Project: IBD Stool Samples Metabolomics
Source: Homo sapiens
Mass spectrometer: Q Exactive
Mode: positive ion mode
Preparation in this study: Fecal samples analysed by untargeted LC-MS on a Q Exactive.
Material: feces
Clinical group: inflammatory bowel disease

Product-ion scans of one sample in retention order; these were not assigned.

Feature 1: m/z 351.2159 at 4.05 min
1) 79.054/13
2) 81.070/14
3) 93.070/14
4) 95.049/9
5) 95.086/25
6) 99.044/12
7) 105.070/13
8) 107.086/20
9) 109.065/13
10) 109.101/15
11) 121.101/15
12) 123.081/16
13) 131.086/13
14) 135.117/12
15) 145.102/12
16) 151.076/11
17) 161.096/9
18) 165.091/9
19) 182.118/21
20) 287.201/13
21) 333.205/10
22) 351.215/100

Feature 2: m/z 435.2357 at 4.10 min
1) 67.055/9
2) 69.070/13
3) 70.066/17
4) 81.070/21
5) 83.086/11
6) 91.054/9
7) 93.070/19
8) 95.086/15
9) 105.070/11
10) 107.086/15
11) 109.101/19
12) 119.086/9
13) 121.102/12
14) 133.102/8
15) 143.086/8
16) 145.102/9
17) 147.118/8
18) 149.097/12
19) 159.117/9
20) 171.117/11
21) 309.124/12
22) 435.237/100

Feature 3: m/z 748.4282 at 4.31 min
1) 55.055/1
2) 83.086/1
3) 126.092/5
4) 152.071/5
5) 163.087/2
6) 164.071/4
7) 166.087/1
8) 180.102/100
9) 181.106/9
10) 194.118/2
11) 271.144/2
12) 303.171/1
13) 305.186/6
14) 306.190/2
15) 313.155/1
16) 330.182/1
17) 331.166/25
18) 332.170/4
19) 456.249/14
20) 457.253/5

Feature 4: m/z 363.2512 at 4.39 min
1) 57.070/5
2) 67.055/6
3) 69.070/5
4) 81.070/10
5) 91.888/5
6) 91.890/9
7) 93.070/6
8) 95.086/13
9) 97.065/9
10) 109.065/5
11) 109.101/10
12) 123.081/5
13) 132.841/5
14) 135.989/5
15) 145.102/5
16) 157.101/5
17) 266.137/5
18) 282.823/5
19) 318.207/8
20) 327.233/5
21) 343.911/5
22) 363.251/100

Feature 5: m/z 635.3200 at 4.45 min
1) 164.047/39
2) 165.051/4
3) 180.102/9
4) 206.050/5
5) 218.058/14
6) 224.060/14
7) 254.070/5
8) 262.890/3
9) 325.743/4
10) 331.143/100
11) 332.146/14
12) 342.757/3
13) 343.143/81
14) 344.146/18
15) 345.145/31
16) 349.144/66
17) 350.147/7
18) 367.154/16
19) 385.144/4
20) 424.928/3
21) 464.109/3
22) 635.321/9

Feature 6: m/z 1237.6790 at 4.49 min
1) 91.889/10
2) 148.074/16
3) 180.102/3
4) 202.084/66
5) 203.088/8
6) 212.066/26
7) 224.066/100
8) 225.069/9
9) 313.153/4
10) 315.168/100
11) 316.172/16
12) 327.168/14
13) 328.173/3
14) 337.150/57
15) 338.154/12
16) 349.150/5
17) 403.909/2
18) 428.711/3
19) 619.346/2
20) 641.329/4
21) 914.289/3
22) 1045.201/2

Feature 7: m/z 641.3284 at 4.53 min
1) 69.070/2
2) 86.097/2
3) 112.076/3
4) 180.102/32
5) 212.066/27
6) 213.070/3
7) 224.066/100
8) 225.069/7
9) 277.087/2
10) 305.187/4
11) 315.168/18
12) 337.150/56
13) 338.154/7
14) 349.150/10
15) 371.988/2
16) 443.675/3
17) 487.566/2
18) 508.279/3

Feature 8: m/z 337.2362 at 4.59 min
1) 69.070/7
2) 81.070/11
3) 93.070/7
4) 95.086/13
5) 97.101/5
6) 105.070/7
7) 107.086/10
8) 109.102/9
9) 119.086/8
10) 121.102/10
11) 133.102/14
12) 135.117/7
13) 141.070/5
14) 147.117/5
15) 149.133/5
16) 159.117/8
17) 161.133/6
18) 163.148/5
19) 301.216/11
20) 319.227/8
21) 321.259/9
22) 337.235/100

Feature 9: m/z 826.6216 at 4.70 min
1) 60.953/4
2) 91.889/9
3) 126.083/4
4) 126.118/4
5) 164.869/4
6) 292.264/4
7) 309.259/9
8) 310.263/5
9) 337.252/4
10) 347.197/4
11) 355.264/11
12) 373.275/11
13) 391.285/10
14) 413.267/8
15) 435.249/100
16) 436.252/33
17) 436.343/25
18) 437.256/8
19) 437.345/5
20) 462.987/5
21) 589.454/4
22) 673.117/4

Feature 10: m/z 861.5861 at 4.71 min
1) 80.948/8
2) 91.888/1
3) 91.891/1
4) 180.102/1
5) 413.267/100
6) 414.270/22
7) 415.274/2
8) 424.053/1
9) 435.249/23
10) 436.252/4
11) 445.123/1
12) 471.226/6
13) 471.281/2
14) 471.309/90
15) 471.358/1
16) 472.229/3
17) 472.278/2
18) 472.312/25
19) 473.219/1
20) 473.318/3
21) 711.304/1
22) 834.633/1

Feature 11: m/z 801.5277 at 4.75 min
1) 92.094/1
2) 158.814/1
3) 165.105/1
4) 231.836/1
5) 237.028/1
6) 325.948/1
7) 411.223/2
8) 411.251/100
9) 412.254/46
10) 413.267/77
11) 414.270/14
12) 415.273/2
13) 444.733/1
14) 492.475/2
15) 502.887/1
16) 512.522/1
17) 607.201/1

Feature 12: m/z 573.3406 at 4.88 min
1) 136.113/2
2) 146.058/19
3) 148.074/22
4) 149.077/2
5) 149.097/2
6) 184.074/3
7) 202.084/100
8) 203.088/9
9) 242.209/2
10) 269.163/2
11) 281.164/5
12) 313.153/2
13) 315.168/60
14) 316.172/12
15) 323.173/2
16) 327.168/23
17) 328.171/4
18) 331.668/2
19) 339.363/2
20) 377.437/2
21) 384.387/2
22) 573.339/3

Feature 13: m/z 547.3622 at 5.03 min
1) 81.070/13
2) 85.028/6
3) 87.044/6
4) 91.890/9
5) 95.086/16
6) 97.065/7
7) 109.101/6
8) 119.086/7
9) 121.102/10
10) 123.117/10
11) 133.954/6
12) 147.117/7
13) 149.081/7
14) 149.132/7
15) 159.117/6
16) 176.109/7
17) 180.102/15
18) 241.131/6
19) 267.162/7
20) 427.371/6
21) 429.337/7
22) 547.363/100

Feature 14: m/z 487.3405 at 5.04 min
1) 55.055/10
2) 81.070/21
3) 85.065/8
4) 93.070/12
5) 95.086/19
6) 97.101/8
7) 107.086/15
8) 109.102/14
9) 121.102/18
10) 133.102/12
11) 135.117/10
12) 149.134/10
13) 151.112/12
14) 166.205/9
15) 169.102/11
16) 175.149/8
17) 227.143/9
18) 227.207/8
19) 266.325/8
20) 337.272/12
21) 475.092/8
22) 487.339/100

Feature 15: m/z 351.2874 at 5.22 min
1) 57.070/5
2) 73.906/4
3) 79.004/5
4) 80.948/14
5) 81.070/6
6) 90.977/12
7) 95.086/8
8) 109.102/10
9) 137.097/5
10) 162.193/4
11) 170.104/4
12) 207.066/5
13) 232.955/5
14) 351.287/100

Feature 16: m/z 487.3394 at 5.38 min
1) 55.055/9
2) 67.055/9
3) 69.070/8
4) 81.070/10
5) 86.955/7
6) 93.070/10
7) 95.086/15
8) 105.070/9
9) 107.086/15
10) 109.101/12
11) 113.060/7
12) 123.117/8
13) 133.102/8
14) 137.097/7
15) 145.102/13
16) 151.076/12
17) 165.091/8
18) 191.107/11
19) 316.037/7
20) 337.271/18
21) 429.291/7
22) 487.340/100

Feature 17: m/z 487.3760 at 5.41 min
1) 55.055/2
2) 67.054/2
3) 69.070/4
4) 81.070/4
5) 91.890/4
6) 95.086/4
7) 105.070/3
8) 107.086/3
9) 119.086/5
10) 120.085/2
11) 133.101/4
12) 135.117/4
13) 191.106/2
14) 221.821/2
15) 242.750/2
16) 270.286/2
17) 281.266/2
18) 317.998/2
19) 337.273/2
20) 434.380/2
21) 487.376/100

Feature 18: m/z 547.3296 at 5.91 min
1) 57.070/1
2) 71.086/2
3) 81.070/2
4) 83.086/1
5) 85.101/2
6) 89.060/8
7) 95.086/1
8) 97.065/2
9) 105.070/1
10) 121.101/2
11) 133.086/4
12) 177.113/2
13) 180.102/20
14) 181.106/3
15) 225.102/1
16) 227.154/2
17) 253.134/5
18) 254.137/3
19) 255.149/100
20) 256.153/20
21) 311.798/1
22) 451.364/2

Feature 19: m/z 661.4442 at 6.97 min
1) 91.888/7
2) 91.891/8
3) 183.955/4
4) 316.992/5
5) 341.209/100
6) 342.212/18
7) 343.225/18
8) 469.808/5
9) 534.272/4
10) 556.374/4
11) 607.801/4
12) 645.093/4

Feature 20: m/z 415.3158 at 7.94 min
1) 55.039/3
2) 73.029/3
3) 89.060/4
4) 113.060/3
5) 119.086/10
6) 125.913/3
7) 129.055/3
8) 147.868/3
9) 151.076/9
10) 157.035/3
11) 193.881/3
12) 211.869/4
13) 277.700/3
14) 282.156/3
15) 415.316/100

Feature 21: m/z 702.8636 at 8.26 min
1) 52.897/2
2) 90.977/43
3) 158.964/50
4) 162.057/3
5) 195.062/2
6) 198.229/2
7) 226.952/100
8) 227.955/5
9) 294.939/4
10) 321.658/3
11) 362.927/11
12) 430.336/4
13) 430.913/4

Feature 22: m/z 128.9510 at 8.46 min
1) 77.999/9
2) 82.065/2
3) 84.081/2
4) 86.007/7
5) 87.004/100
6) 88.953/3
7) 96.009/11
8) 111.969/4
9) 112.967/2
10) 113.964/57
